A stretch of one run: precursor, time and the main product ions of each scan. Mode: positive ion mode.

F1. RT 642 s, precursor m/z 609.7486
BEGIN PEAKS
- 117.091,2%
- 313.198,4%
- 380.249,4%
- 389.250,5%
- 409.267,3%
- 438.291,3%
- 447.292,5%
- 505.329,5%
- 563.373,3%
- 609.749,100%
END PEAKS

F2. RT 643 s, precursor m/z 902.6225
BEGIN PEAKS
- 157.103,5%
- 175.133,5%
- 215.148,4%
- 447.290,6%
- 563.377,7%
- 621.417,6%
- 679.460,6%
- 737.499,8%
- 795.559,4%
- 902.627,100%
END PEAKS

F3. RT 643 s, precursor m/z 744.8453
BEGIN PEAKS
- 380.255,10%
- 409.265,14%
- 438.292,11%
- 467.313,8%
- 496.335,11%
- 612.414,10%
- 679.469,10%
- 680.457,8%
- 737.501,11%
- 744.844,100%
END PEAKS

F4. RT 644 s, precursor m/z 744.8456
BEGIN PEAKS
- 117.091,9%
- 438.284,14%
- 447.295,14%
- 496.327,13%
- 505.330,12%
- 525.356,12%
- 621.416,9%
- 679.468,10%
- 741.491,10%
- 744.842,100%
END PEAKS

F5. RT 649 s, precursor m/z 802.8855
BEGIN PEAKS
- 117.092,16%
- 380.246,17%
- 438.287,20%
- 496.330,21%
- 496.836,13%
- 525.349,18%
- 554.369,17%
- 583.390,15%
- 737.504,17%
- 802.888,100%
END PEAKS

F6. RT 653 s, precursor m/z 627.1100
BEGIN PEAKS
- 117.091,54%
- 158.965,86%
- 216.924,99%
- 226.949,96%
- 233.172,56%
- 380.249,48%
- 389.252,100%
- 438.294,52%
- 447.298,84%
- 621.420,56%
END PEAKS

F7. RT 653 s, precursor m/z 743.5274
BEGIN PEAKS
- 87.044,46%
- 175.134,60%
- 389.254,64%
- 409.266,47%
- 438.283,67%
- 447.295,49%
- 467.311,100%
- 496.326,47%
- 679.458,68%
- 737.498,42%
END PEAKS

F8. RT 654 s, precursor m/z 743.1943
BEGIN PEAKS
- 117.091,64%
- 157.126,53%
- 175.133,57%
- 186.124,54%
- 409.271,100%
- 438.291,85%
- 447.295,60%
- 467.312,59%
- 496.324,74%
- 737.503,94%
END PEAKS

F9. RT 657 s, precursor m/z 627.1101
BEGIN PEAKS
- 117.092,36%
- 371.243,37%
- 389.253,65%
- 438.288,55%
- 447.292,87%
- 496.329,42%
- 496.834,38%
- 505.336,83%
- 563.377,82%
- 621.419,100%
END PEAKS

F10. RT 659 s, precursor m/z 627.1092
BEGIN PEAKS
- 117.092,62%
- 380.245,48%
- 389.254,93%
- 438.286,71%
- 447.295,100%
- 467.309,67%
- 496.333,53%
- 505.333,88%
- 563.379,73%
- 621.418,79%
END PEAKS

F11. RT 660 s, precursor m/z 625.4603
BEGIN PEAKS
- 313.201,22%
- 380.247,21%
- 389.251,25%
- 409.269,31%
- 438.289,26%
- 447.292,51%
- 505.335,35%
- 563.377,32%
- 621.423,33%
- 622.028,100%
END PEAKS

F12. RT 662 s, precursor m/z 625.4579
BEGIN PEAKS
- 380.249,22%
- 389.253,34%
- 409.268,22%
- 447.296,42%
- 467.309,22%
- 505.338,34%
- 563.376,28%
- 621.419,35%
- 622.029,100%
- 623.029,27%
END PEAKS

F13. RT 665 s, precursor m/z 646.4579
BEGIN PEAKS
- 90.978,65%
- 99.080,60%
- 216.927,86%
- 226.947,100%
- 438.285,69%
- 447.290,56%
- 467.314,44%
- 505.334,65%
- 563.377,45%
- 621.409,51%
END PEAKS

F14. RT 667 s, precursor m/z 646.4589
BEGIN PEAKS
- 117.090,100%
- 158.963,62%
- 226.953,74%
- 389.251,71%
- 409.270,78%
- 467.312,58%
- 496.333,58%
- 505.339,71%
- 563.382,67%
- 621.432,62%
END PEAKS

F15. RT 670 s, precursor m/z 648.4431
BEGIN PEAKS
- 380.246,4%
- 389.251,4%
- 409.268,6%
- 438.291,5%
- 447.293,5%
- 467.308,4%
- 505.335,5%
- 563.376,4%
- 621.415,5%
- 648.443,100%
END PEAKS

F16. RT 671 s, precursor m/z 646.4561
BEGIN PEAKS
- 351.224,46%
- 380.245,43%
- 389.253,73%
- 409.268,63%
- 438.285,65%
- 447.293,100%
- 467.312,44%
- 505.337,57%
- 563.379,58%
- 621.417,54%
END PEAKS

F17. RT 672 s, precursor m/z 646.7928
BEGIN PEAKS
- 117.091,54%
- 380.246,51%
- 389.250,93%
- 409.269,55%
- 438.291,83%
- 447.290,100%
- 467.310,65%
- 505.337,87%
- 563.377,74%
- 621.419,58%
END PEAKS

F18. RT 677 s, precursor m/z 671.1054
BEGIN PEAKS
- 90.977,7%
- 158.962,6%
- 648.111,96%
- 648.445,100%
- 648.778,59%
- 649.118,28%
- 649.450,10%
- 667.788,7%
- 668.125,13%
- 669.437,38%
END PEAKS

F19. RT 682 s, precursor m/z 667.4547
BEGIN PEAKS
- 87.044,9%
- 158.965,20%
- 226.952,40%
- 409.269,7%
- 438.289,9%
- 505.337,8%
- 648.110,34%
- 648.442,34%
- 648.782,22%
- 667.456,100%
END PEAKS

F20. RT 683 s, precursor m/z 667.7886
BEGIN PEAKS
- 158.964,17%
- 226.951,18%
- 389.253,7%
- 438.285,7%
- 447.294,6%
- 467.314,7%
- 648.110,21%
- 648.443,17%
- 648.775,10%
- 667.790,100%
END PEAKS

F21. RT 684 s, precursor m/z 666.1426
BEGIN PEAKS
- 158.964,49%
- 175.132,22%
- 226.953,100%
- 380.247,25%
- 409.272,22%
- 447.289,26%
- 467.815,20%
- 505.334,22%
- 563.373,23%
- 648.103,31%
END PEAKS

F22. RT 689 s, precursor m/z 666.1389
BEGIN PEAKS
- 158.964,57%
- 226.952,100%
- 389.253,70%
- 409.268,84%
- 438.290,85%
- 447.294,96%
- 467.309,63%
- 505.334,78%
- 563.377,78%
- 621.419,73%
END PEAKS

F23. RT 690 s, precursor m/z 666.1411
BEGIN PEAKS
- 117.091,52%
- 226.952,64%
- 389.250,73%
- 438.290,72%
- 447.291,100%
- 467.309,76%
- 496.334,59%
- 505.335,78%
- 563.377,66%
- 621.419,55%
END PEAKS

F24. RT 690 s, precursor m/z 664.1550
BEGIN PEAKS
- 226.952,78%
- 380.249,75%
- 389.252,71%
- 409.267,84%
- 438.292,74%
- 447.293,100%
- 467.309,71%
- 505.334,88%
- 563.379,76%
- 621.417,85%
END PEAKS

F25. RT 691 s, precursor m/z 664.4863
BEGIN PEAKS
- 117.091,54%
- 380.246,67%
- 389.250,82%
- 409.270,92%
- 438.288,92%
- 447.295,100%
- 467.310,66%
- 505.335,66%
- 563.377,92%
- 621.421,84%
END PEAKS

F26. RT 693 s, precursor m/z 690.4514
BEGIN PEAKS
- 158.963,8%
- 216.920,7%
- 226.951,9%
- 667.107,4%
- 667.458,92%
- 667.792,100%
- 668.125,54%
- 668.458,45%
- 668.801,6%
- 687.433,6%
END PEAKS

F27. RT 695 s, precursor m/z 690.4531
BEGIN PEAKS
- 226.951,15%
- 667.458,100%
- 667.793,89%
- 668.003,5%
- 668.129,76%
- 668.460,39%
- 668.790,12%
- 686.798,10%
- 687.148,8%
- 687.447,10%
END PEAKS

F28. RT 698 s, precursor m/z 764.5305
BEGIN PEAKS
- 216.922,6%
- 226.952,34%
- 409.267,11%
- 438.289,12%
- 447.295,9%
- 467.307,7%
- 505.332,7%
- 525.352,9%
- 554.374,7%
- 764.530,100%
END PEAKS

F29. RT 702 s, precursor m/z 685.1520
BEGIN PEAKS
- 226.950,45%
- 380.747,47%
- 409.270,63%
- 447.297,82%
- 467.814,51%
- 563.382,41%
- 621.411,49%
- 667.457,100%
- 667.793,42%
- 679.460,57%
END PEAKS

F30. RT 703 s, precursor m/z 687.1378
BEGIN PEAKS
- 117.092,4%
- 226.949,5%
- 380.249,5%
- 389.252,4%
- 667.454,27%
- 667.791,20%
- 668.127,10%
- 679.459,6%
- 685.436,7%
- 687.137,100%
END PEAKS

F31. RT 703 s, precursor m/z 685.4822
BEGIN PEAKS
- 87.043,52%
- 226.953,48%
- 380.255,47%
- 438.290,49%
- 438.788,60%
- 447.293,63%
- 467.309,57%
- 667.457,100%
- 667.786,87%
- 679.457,61%
END PEAKS

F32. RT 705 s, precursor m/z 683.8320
BEGIN PEAKS
- 175.135,58%
- 186.123,63%
- 226.950,60%
- 380.242,71%
- 409.269,66%
- 438.292,96%
- 447.296,71%
- 467.308,63%
- 496.328,100%
- 679.462,79%
END PEAKS

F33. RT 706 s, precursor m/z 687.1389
BEGIN PEAKS
- 389.255,4%
- 409.267,5%
- 438.291,5%
- 447.292,5%
- 467.312,5%
- 505.336,5%
- 667.459,5%
- 667.785,4%
- 679.462,5%
- 687.137,100%
END PEAKS

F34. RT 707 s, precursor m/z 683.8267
BEGIN PEAKS
- 117.090,70%
- 380.247,72%
- 409.263,86%
- 438.291,93%
- 447.295,98%
- 467.309,100%
- 496.330,94%
- 563.381,87%
- 621.420,85%
- 679.465,92%
END PEAKS

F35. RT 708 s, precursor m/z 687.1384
BEGIN PEAKS
- 409.268,5%
- 438.289,5%
- 447.291,5%
- 467.310,4%
- 496.333,4%
- 525.355,4%
- 563.374,5%
- 621.422,4%
- 679.460,5%
- 687.139,100%
END PEAKS

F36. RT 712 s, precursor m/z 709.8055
BEGIN PEAKS
- 226.954,6%
- 230.988,6%
- 686.806,89%
- 687.141,100%
- 687.473,63%
- 687.808,42%
- 688.152,14%
- 706.146,6%
- 706.481,9%
- 707.453,8%
END PEAKS

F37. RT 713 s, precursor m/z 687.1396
BEGIN PEAKS
- 117.091,3%
- 389.254,3%
- 409.268,3%
- 438.288,5%
- 447.294,4%
- 467.311,4%
- 505.335,4%
- 621.422,4%
- 679.460,4%
- 687.139,100%
END PEAKS

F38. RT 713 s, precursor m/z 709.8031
BEGIN PEAKS
- 226.952,7%
- 298.974,6%
- 686.807,89%
- 687.139,100%
- 687.477,56%
- 687.811,31%
- 688.138,9%
- 706.129,7%
- 706.481,6%
- 707.470,6%
END PEAKS

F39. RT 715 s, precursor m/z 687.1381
BEGIN PEAKS
- 380.247,4%
- 389.252,4%
- 409.269,4%
- 438.289,6%
- 447.294,5%
- 467.311,4%
- 505.335,4%
- 621.417,3%
- 679.463,5%
- 687.139,100%
END PEAKS

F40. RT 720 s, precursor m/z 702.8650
BEGIN PEAKS
- 87.044,13%
- 90.977,9%
- 158.965,34%
- 226.951,100%
- 294.936,11%
- 362.921,6%
- 438.295,4%
- 699.449,5%
- 699.979,4%
END PEAKS

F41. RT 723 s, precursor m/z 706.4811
BEGIN PEAKS
- 87.044,13%
- 158.965,24%
- 226.951,45%
- 438.286,10%
- 505.331,8%
- 686.804,51%
- 687.138,44%
- 687.475,23%
- 687.806,13%
- 706.482,100%
END PEAKS

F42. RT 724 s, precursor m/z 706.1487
BEGIN PEAKS
- 87.045,10%
- 158.965,14%
- 226.952,28%
- 447.292,7%
- 496.335,7%
- 686.803,28%
- 687.142,18%
- 687.476,12%
- 687.810,7%
- 706.149,100%
END PEAKS

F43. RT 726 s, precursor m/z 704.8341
BEGIN PEAKS
- 90.977,18%
- 158.964,27%
- 175.134,15%
- 226.951,100%
- 362.931,24%
- 447.292,20%
- 467.308,26%
- 505.337,17%
- 686.802,22%
- 687.145,19%
END PEAKS

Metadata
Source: Mus musculus
Instrument: maXis
Preparation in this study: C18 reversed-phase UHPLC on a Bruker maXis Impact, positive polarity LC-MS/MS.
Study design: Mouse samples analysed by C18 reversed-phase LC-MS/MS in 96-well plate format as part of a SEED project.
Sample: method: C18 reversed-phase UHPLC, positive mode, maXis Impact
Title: SEED - select analysis files
MassIVE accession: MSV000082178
